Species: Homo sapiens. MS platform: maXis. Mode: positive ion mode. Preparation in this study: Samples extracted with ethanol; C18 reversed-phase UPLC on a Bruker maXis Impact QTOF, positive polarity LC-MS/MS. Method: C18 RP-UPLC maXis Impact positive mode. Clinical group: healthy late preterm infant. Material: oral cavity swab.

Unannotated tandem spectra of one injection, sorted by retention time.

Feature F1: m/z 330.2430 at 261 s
MZ,RA
81.0762,14
95.0898,15
97.0688,28
105.0388,271
106.0420,19
107.0912,15
121.0718,18
123.0877,26
125.0659,128
127.1177,73
131.0913,14
135.1228,25
145.1078,17
147.1268,17
149.0670,999
149.1034,26
150.0704,43
151.1179,17
155.1149,28
163.1212,71
173.1045,15
181.1294,67
183.1461,23
191.1163,61
209.1268,308
210.1312,27
277.1911,33
295.2041,34

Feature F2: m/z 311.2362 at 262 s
MZ,RA
81.0743,30
93.0728,31
95.0897,49
105.0386,373
105.0741,49
107.0891,49
109.1073,38
121.1068,65
123.0860,60
125.0681,92
125.1016,111
127.1195,70
131.0939,31
133.1071,41
145.1083,62
149.0667,999
149.1023,43
151.0886,30
151.1182,39
155.1135,31
156.0841,45
159.1261,43
163.1171,54
187.1220,37
207.1478,45
209.1266,94
215.0331,43
309.2401,28

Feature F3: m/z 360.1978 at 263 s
MZ,RA
93.0739,31
95.0538,37
95.0895,25
105.0388,830
106.0414,93
107.0908,32
111.0498,31
119.0923,26
121.1070,31
125.0661,34
131.0904,30
133.1076,38
135.0852,33
137.0669,105
139.0813,30
141.0987,40
147.0897,35
151.1179,38
155.1149,63
163.0835,999
163.1214,29
164.0874,71
165.0968,35
165.1333,33
183.1077,35
247.0969,27
259.1830,26
273.1165,31

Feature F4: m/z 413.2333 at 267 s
MZ,RA
95.0901,66
107.0910,114
125.1023,60
127.1175,71
131.0928,52
135.0845,57
145.1075,86
149.0653,60
149.1041,96
153.0989,151
155.1133,68
161.1027,59
171.1240,58
179.0123,48
181.0552,49
189.1201,63
193.1347,48
207.1145,48
207.1483,56
209.1208,58
211.0981,49
211.1536,81
215.0363,75
227.1421,47
247.0995,48
351.1542,89
411.2189,300
413.2322,999

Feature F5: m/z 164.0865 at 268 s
MZ,RA
77.0431,216
84.9638,30
95.0543,305
96.0590,24
105.0403,999
106.0432,57

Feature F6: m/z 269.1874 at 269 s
MZ,RA
67.0586,261
79.0581,390
81.0741,999
83.0534,221
85.0687,120
91.0584,487
93.0751,964
95.0549,251
95.0903,504
97.0697,339
105.0493,252
105.0750,362
107.0903,744
109.0708,120
109.1068,188
117.0755,182
119.0913,215
121.1065,313
123.1227,182
131.0914,476
133.1079,545
135.1245,206
149.1032,154
149.1387,470
159.1247,640
177.1348,120
267.1686,171
269.1877,305

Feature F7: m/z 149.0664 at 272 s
MZ,RA
77.0430,152
95.0537,398
105.0135,25
105.0401,999
106.0422,109
149.0671,177

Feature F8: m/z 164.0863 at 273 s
MZ,RA
77.0428,175
78.0464,19
95.0535,294
96.0580,11
105.0400,999
106.0419,70

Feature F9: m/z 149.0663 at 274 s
MZ,RA
77.0427,168
95.0531,311
96.0552,24
105.0395,999
106.0426,94
149.0656,143

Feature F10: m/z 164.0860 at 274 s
MZ,RA
77.0418,135
79.0582,19
84.9632,22
95.0540,260
96.0561,25
105.0399,999
106.0434,70

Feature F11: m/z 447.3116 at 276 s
MZ,RA
97.1055,15
99.0487,15
107.0891,20
109.1064,20
119.0946,13
123.0844,29
125.1022,39
145.1090,21
151.0845,16
153.0993,24
155.1155,13
167.1114,16
169.0936,19
183.1162,14
189.1194,38
197.1272,14
215.0301,27
227.1386,32
233.0898,16
245.1471,28
247.0942,15
261.1187,20
269.1196,14
335.1957,42
413.2270,15
414.2368,16
445.2471,38
447.3109,999

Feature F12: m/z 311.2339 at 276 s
MZ,RA
79.0573,43
91.0566,42
93.0743,43
95.0556,55
95.0902,80
97.0714,59
97.1061,42
105.0388,480
105.0747,58
107.0905,75
125.0650,48
125.1001,47
131.0929,39
145.1110,44
149.0668,999
149.1015,60
161.0003,40
161.1037,58
163.1201,40
165.0988,51
167.0718,43
179.0090,38
197.0213,50
205.1337,54
209.0705,44
209.1247,50
215.0330,129
309.2158,42

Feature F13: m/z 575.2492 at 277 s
MZ,RA
261.1205,555
262.1237,104
335.1572,10
335.1967,19
337.1182,999
338.1219,188
339.1262,31
365.1523,26

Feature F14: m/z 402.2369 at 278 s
MZ,RA
79.0590,91
83.0895,509
93.0741,58
97.1057,484
107.0900,236
111.0867,229
125.1016,999
126.1056,61
133.1079,75
135.0858,134
143.1107,117
153.0980,157
157.0923,145
158.1005,63
163.0819,119
166.0655,58
171.1090,369
175.1061,92
189.1196,474
190.1235,78
213.1217,207
217.1522,556
227.1367,669
228.1413,70
245.1504,545
246.1529,62
369.2400,75
387.2536,168

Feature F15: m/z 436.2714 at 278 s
MZ,RA
83.0900,159
97.1056,133
107.0921,69
111.0863,220
125.1012,350
139.0828,101
153.0979,70
157.0930,244
171.1098,196
175.1038,263
189.1198,344
213.1217,995
227.1381,999
228.1409,168
231.1318,550
245.1483,417
298.2146,97
319.1652,365
320.1682,67
338.2464,221
361.1798,82
377.2079,101
383.2201,272
401.2338,446
402.2357,82
433.2412,123
433.2733,154
434.2413,102

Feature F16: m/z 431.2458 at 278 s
MZ,RA
81.0739,84
95.0894,141
97.1054,142
105.0383,59
105.0775,53
107.0907,72
123.0850,498
124.0891,71
125.1007,337
141.0975,118
143.1119,59
151.0815,130
153.0989,75
155.1142,50
163.0837,58
169.0934,107
171.1084,162
187.1032,85
189.1196,359
215.0295,96
227.1376,999
228.1439,101
243.1334,114
245.1480,330
295.0961,70
313.1042,57
413.2338,119
428.2479,93

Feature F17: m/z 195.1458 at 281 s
MZ,RA
67.0580,237
77.0429,152
79.0583,670
81.0738,999
83.0515,83
91.0578,847
92.0639,74
93.0742,463
95.0539,313
95.0900,367
105.0483,380
105.0741,453
106.0811,75
107.0553,239
107.0910,237
110.9805,203
115.0578,144
117.0752,213
119.0658,78
131.0913,238
133.1069,199
134.1113,79
135.0513,264
135.1220,137
147.0021,112
151.1218,71
153.0271,75
159.1216,70

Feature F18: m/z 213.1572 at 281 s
MZ,RA
67.0585,179
69.0734,82
77.0419,165
79.0575,411
81.0738,610
82.0779,47
91.0576,314
92.0641,40
93.0738,422
95.0533,256
95.0899,229
97.0689,134
105.0384,999
105.0753,234
107.0901,370
109.0688,40
109.1029,44
111.0858,51
117.0741,109
121.1062,92
129.0747,47
131.0911,204
133.1074,180
135.1240,86
149.0660,473
149.1374,95
150.0699,71
159.1249,75

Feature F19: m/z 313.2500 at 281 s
MZ,RA
79.0582,53
81.0736,88
91.0588,70
93.0735,62
95.0531,35
95.0901,89
97.0695,36
105.0379,384
105.0742,53
107.0901,114
109.1056,75
119.0903,71
121.1059,61
133.1066,94
135.1222,50
137.1014,37
139.1184,36
147.1227,90
149.0658,999
149.1031,36
149.1393,92
150.0695,57
151.1183,70
155.1135,34
165.1345,70
173.1248,36
195.1451,51
277.2265,67

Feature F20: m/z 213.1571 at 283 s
MZ,RA
77.0418,49
79.0564,94
81.0732,152
91.0578,98
93.0735,111
95.0533,113
95.0899,122
97.0699,60
105.0388,999
105.0736,97
106.0404,68
107.0893,91
109.1052,32
117.0698,47
119.0672,28
121.1055,35
131.0903,81
135.1219,66
138.9865,31
149.0657,356
150.0694,56
153.0041,29

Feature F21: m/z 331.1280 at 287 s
MZ,RA
67.0582,12
81.0736,15
93.0732,19
95.0527,10
95.0894,32
97.0698,12
105.0376,269
106.0412,20
109.0695,13
109.1061,22
119.0908,13
121.0695,11
121.1044,21
123.0842,21
131.0923,14
139.1193,13
141.0976,18
149.0657,999
150.0692,82
167.1139,10
197.0196,14
215.0321,15
331.1279,167

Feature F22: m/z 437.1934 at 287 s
MZ,RA
105.0755,14
121.0707,15
125.1000,24
131.0908,22
133.1058,64
142.0835,24
147.0866,19
157.1058,19
175.1186,142
176.1209,17
228.1418,16
235.1044,20
235.1411,330
236.1441,56
245.1467,18
246.1523,17
293.1476,18
317.1487,80
318.1501,18
347.1217,21
377.1701,243
378.1768,49
417.2751,17
435.0773,16
435.1779,999
435.2502,191
435.2868,88
437.1902,126

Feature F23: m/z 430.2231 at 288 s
MZ,RA
83.0520,41
83.0899,82
93.0750,45
97.1060,240
105.0383,60
107.0890,69
117.0750,44
119.0895,42
125.1006,564
133.1066,44
135.0855,113
137.1010,41
143.1130,69
149.0660,321
150.0683,53
153.0959,117
171.1088,308
175.1169,218
189.1194,634
213.1206,45
227.1358,939
228.1355,62
235.1411,420
245.1478,999
246.1522,77
397.2376,145
415.2473,160
427.2814,147

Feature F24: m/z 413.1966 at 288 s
MZ,RA
79.0567,65
81.0745,74
83.0891,182
91.0609,72
97.1050,516
105.0377,130
107.0896,261
109.0691,78
109.1034,75
121.1034,56
123.0846,57
125.1006,999
126.1038,72
133.1052,59
135.0864,222
137.1022,69
149.0661,494
153.0981,143
163.1183,57
165.0982,59
171.1082,365
189.1199,460
193.0941,59
227.1361,359
233.0801,55
263.0912,65
397.2403,75
411.2263,72

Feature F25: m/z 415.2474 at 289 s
MZ,RA
81.0721,44
83.0895,193
95.0885,48
97.1052,667
98.1082,69
105.0374,59
107.0896,300
108.0935,53
109.1062,45
117.0738,53
125.1011,999
126.1048,81
133.1056,43
135.0860,119
143.1121,59
149.0671,105
151.1171,48
153.0965,98
155.1136,43
165.1328,44
171.1091,330
189.1191,552
190.1235,84
209.1274,51
227.1360,317
228.1390,66
397.2364,47
415.2478,286

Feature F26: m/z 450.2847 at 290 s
MZ,RA
83.0894,101
97.1058,218
105.0379,62
107.0900,141
125.1016,745
135.0883,72
143.1124,123
149.0686,57
149.1030,80
153.0964,96
171.1075,271
189.1188,664
190.1191,81
211.1039,66
227.1364,955
228.1406,148
245.0753,63
245.1474,999
246.1525,179
263.0899,59
333.1829,121
391.2147,61
397.2397,164
415.2424,201
447.2542,159
447.2918,162
448.2560,97
448.3042,98

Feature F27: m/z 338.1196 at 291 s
MZ,RA
97.0685,132
105.0371,415
105.0745,191
123.0477,162
123.0858,179
135.0499,135
147.1231,142
149.0670,222
150.9906,203
151.0803,163
163.0799,149
165.0935,163
167.0779,262
195.1098,181
215.0344,307
285.0764,210
285.1128,134
291.1336,134
335.2298,170
336.1982,295
336.2398,196
338.1195,999

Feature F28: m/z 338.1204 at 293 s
MZ,RA
79.0579,246
95.0891,258
97.1033,273
105.0389,418
107.0506,237
109.0694,314
121.1044,279
123.0855,314
133.0726,237
133.1045,356
143.0879,237
145.1052,453
147.1237,335
149.0657,365
151.0851,255
215.0293,412
225.1265,228
227.0704,409
245.0778,691
263.0908,293
336.2696,249
338.1217,999

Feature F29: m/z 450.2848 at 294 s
MZ,RA
83.0901,64
97.1059,145
105.0371,45
107.0907,76
125.1009,453
126.1037,51
135.0856,104
137.1009,54
149.0631,55
153.0964,83
171.1067,254
189.1200,310
190.1223,47
227.1355,999
228.1390,100
241.1506,51
245.1474,605
246.1516,68
263.0916,43
333.1759,45
335.1938,50
397.2340,138
398.2400,60
415.2471,267
447.2557,193
447.2848,172
448.2609,53
448.2995,74

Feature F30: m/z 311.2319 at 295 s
MZ,RA
81.0739,69
93.0719,45
95.0528,50
95.0886,71
97.0690,51
97.1029,41
105.0375,359
107.0877,94
109.1049,69
119.0904,81
121.1045,51
123.0846,86
125.0998,55
131.0914,50
133.1067,55
135.0848,70
137.1012,47
145.1059,66
147.0867,47
147.1241,54
149.0651,999
149.1016,119
151.1182,68
163.1175,99
165.0975,42
193.1265,69
223.1416,40
293.2212,88

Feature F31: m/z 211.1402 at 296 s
MZ,RA
77.0415,67
79.0581,43
81.0366,65
81.0751,33
83.0540,62
91.0578,101
93.0735,52
95.0525,144
95.0886,54
105.0382,999
105.0744,51
106.0403,85
107.0503,31
107.0878,30
117.0749,29
123.0866,36
133.1043,35
149.0647,470
150.0692,69
197.0237,26
199.0734,28

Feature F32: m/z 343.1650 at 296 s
MZ,RA
83.0544,40
93.0724,46
105.0373,999
106.0403,66
107.0886,62
121.1052,52
123.0842,119
124.0893,51
125.0994,70
133.1050,40
137.1003,52
141.0613,43
149.0652,50
149.1004,52
153.0963,52
154.0714,112
155.0802,55
156.0866,624
157.0923,221
163.0814,956
164.0845,138
172.0857,43
188.0772,48
193.1308,82
204.0516,126
211.1411,57
277.1519,87
285.1121,57

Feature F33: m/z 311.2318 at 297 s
MZ,RA
79.0583,96
81.0739,104
91.0579,98
93.0734,145
95.0522,76
95.0891,165
97.0692,89
97.1052,110
105.0373,406
105.0713,95
107.0894,176
109.0681,129
109.1046,138
119.0903,85
121.1046,81
125.0647,114
125.1000,125
131.0903,74
133.1061,126
139.1161,159
147.1220,79
149.0645,999
149.1011,142
151.1171,160
161.1038,87
163.1197,83
165.0964,108
293.2200,165

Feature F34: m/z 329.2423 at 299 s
MZ,RA
81.0370,72
81.0731,99
83.0890,118
93.0731,67
95.0532,79
95.0888,150
97.1049,108
105.0366,301
105.0739,92
107.0893,101
109.1054,76
119.0886,68
121.1061,92
123.0848,98
125.1002,120
133.1055,95
139.1153,129
147.1226,102
149.0648,999
149.1021,116
157.1068,87
157.1286,89
163.1175,103
175.1173,90
193.1294,368
194.1309,80
211.1395,384
293.2219,331

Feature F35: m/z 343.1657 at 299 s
MZ,RA
95.0526,45
95.0899,45
105.0374,999
105.0739,44
106.0398,64
111.0859,49
121.1062,47
123.0851,50
125.1010,49
135.0487,57
135.1221,60
141.0934,37
145.1086,37
147.1224,41
149.0647,125
153.0954,38
163.0811,904
163.1175,49
164.0840,93
175.1175,52
179.0763,78
193.1288,145
211.1413,167
215.0276,61
229.0836,77
247.0923,89
285.1102,101
293.2224,93

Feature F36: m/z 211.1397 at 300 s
MZ,RA
65.0393,39
67.0578,27
77.0416,51
79.0575,163
81.0373,136
81.0727,128
82.0410,30
83.0522,99
91.0577,79
93.0729,122
95.0523,220
95.0876,66
105.0377,999
105.0735,161
106.0439,48
107.0524,29
107.0883,38
109.1044,30
115.0576,32
119.0898,78
129.0741,55
131.0889,43
133.1024,24
147.1188,29
149.0649,523
153.0301,22
165.0964,24
193.0447,27

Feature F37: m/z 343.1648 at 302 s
MZ,RA
93.0719,26
95.0534,39
95.0899,58
105.0369,911
105.0727,30
106.0401,86
109.0675,27
109.1035,40
119.0906,28
121.1050,33
123.0817,29
125.1004,38
135.0854,33
137.1000,41
149.0639,167
151.1156,38
153.0960,29
155.1123,35
161.1003,32
163.0806,999
163.1201,28
164.0849,103
165.0960,34
193.1278,33
229.0845,37
247.0933,96
287.1215,25
293.2158,29

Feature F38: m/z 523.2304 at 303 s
MZ,RA
117.0732,269
127.1156,70
133.1062,73
143.0910,165
159.1224,155
177.0960,103
179.1099,81
183.1219,102
201.1345,345
215.0291,77
223.1173,89
233.0856,73
245.0775,79
247.0932,84
255.1634,86
263.0885,84
267.1618,86
283.1389,137
293.2246,77
343.1624,203
387.2162,128
403.1853,355
404.1862,81
463.2075,797
464.2108,209
520.3124,286
521.3304,711
523.2295,999

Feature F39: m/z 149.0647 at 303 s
MZ,RA
77.0422,243
78.0477,42
91.0587,26
95.0521,417
105.0381,999
106.0429,112
149.0652,173

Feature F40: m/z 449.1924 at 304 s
MZ,RA
93.0731,20
95.0900,25
97.1041,46
121.1051,36
125.1000,47
126.1035,20
139.1184,49
153.0951,16
167.1151,19
171.1076,25
185.1206,17
189.1170,65
203.1352,53
227.1364,76
233.0860,30
241.1512,81
245.1443,80
247.0917,20
257.1073,24
259.1629,102
333.1045,278
334.1091,37
387.2177,20
411.2537,32
429.2607,35
447.2453,60
447.2768,50
449.1913,999

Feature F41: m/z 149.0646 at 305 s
MZ,RA
77.0412,259
95.0523,411
96.0568,41
105.0378,999
106.0422,92
122.0224,29
149.0656,170

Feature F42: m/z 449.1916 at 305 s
MZ,RA
93.0740,32
97.1043,42
119.0884,29
123.0845,33
125.0996,66
133.0697,458
134.0713,53
139.1144,79
149.0656,80
151.0802,30
163.1158,29
183.1079,29
187.1433,34
189.1196,38
227.1365,49
229.0764,74
233.0837,37
241.1540,47
245.1453,68
247.0923,55
259.1584,42
307.1623,34
333.1046,205
334.1067,33
351.2244,29
447.2522,185
447.2840,129
449.1912,999

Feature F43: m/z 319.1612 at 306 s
MZ,RA
105.0365,137
105.0743,62
106.0405,80
121.0678,55
131.0871,61
149.0641,130
150.0679,262
151.0710,86
159.1215,60
197.1181,181
215.0256,82
302.1824,52
319.1597,999

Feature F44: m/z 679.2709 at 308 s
MZ,RA
165.0589,17
247.0899,16
337.1140,520
337.2076,35
338.1154,110
347.1913,37
349.2094,61
350.2060,18
351.1942,37
351.2242,86
352.2341,17
353.1098,321
353.2396,56
354.1130,34
363.1881,33
365.1464,999
366.1502,233
367.1563,66
367.2160,46
369.1969,50
371.1842,49
385.2015,24
387.2182,106
388.2259,18
391.1004,22
677.2814,21
677.3638,21
677.4099,30

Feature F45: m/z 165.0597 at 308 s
MZ,RA
95.0525,82
105.0372,236
106.0396,41
111.0468,53
121.0321,999
122.0365,102
165.0593,81

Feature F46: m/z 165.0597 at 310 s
MZ,RA
77.0400,85
84.9616,204
95.0520,196
105.0388,359
106.0402,86
121.0327,999
125.0863,53

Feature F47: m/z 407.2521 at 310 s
MZ,RA
67.0578,51
97.0671,56
105.0382,62
107.0893,64
109.0660,37
125.1015,42
135.1231,37
149.0641,83
159.0501,57
159.1220,36
163.0309,37
163.0801,52
165.0973,49
197.0185,49
229.0818,75
231.0601,37
247.0921,48
249.1598,57
285.0692,42
369.2050,48
387.2189,128
405.2356,281
405.2751,86
407.2516,999

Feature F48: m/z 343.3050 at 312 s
MZ,RA
81.0735,16
85.1034,12
95.0883,31
105.0365,372
106.0402,23
107.0907,11
109.1033,22
125.0993,17
133.1036,16
135.0489,22
137.1010,13
149.0637,16
163.0802,361
164.0858,21
183.1791,66
184.1841,12
215.0284,14
240.2393,999
241.2424,130

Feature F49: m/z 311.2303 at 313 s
MZ,RA
79.0553,48
81.0726,72
83.0893,45
93.0734,82
95.0519,48
95.0882,54
105.0366,374
105.0721,70
107.0529,46
107.0880,58
109.1053,63
117.0717,63
119.0887,92
121.1058,48
125.0994,51
131.0872,93
133.1038,56
135.0848,53
135.1186,53
137.1030,44
139.0790,46
145.1052,57
147.1200,44
149.0641,999
149.1004,107
163.1164,60
165.0956,114
275.2124,82

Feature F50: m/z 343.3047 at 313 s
MZ,RA
81.0737,23
83.0906,24
95.0879,63
105.0366,999
105.0752,25
106.0416,52
107.0481,23
109.1043,49
123.0854,34
133.1058,49
135.0820,34
137.1012,27
149.0643,43
151.1176,24
155.1142,33
163.0799,901
163.1142,26
164.0835,77
165.0602,24
165.1768,24
183.1821,25
197.0161,30
209.0641,62
215.0311,51
229.0811,33
240.2390,668
241.2420,121
263.0878,34

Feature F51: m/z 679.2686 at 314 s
MZ,RA
149.0645,25
335.1877,17
335.2265,24
337.1144,553
337.2041,18
338.1171,102
339.1216,16
347.1919,35
349.1624,47
349.2086,83
350.2117,19
351.2033,61
353.1092,503
353.2422,48
354.1169,35
363.1895,20
365.1457,999
365.2354,26
366.1481,231
367.1598,36
367.2173,33
369.1018,20
369.2020,29
383.1822,19
385.1975,27
387.2159,44
391.0924,15
677.3777,28
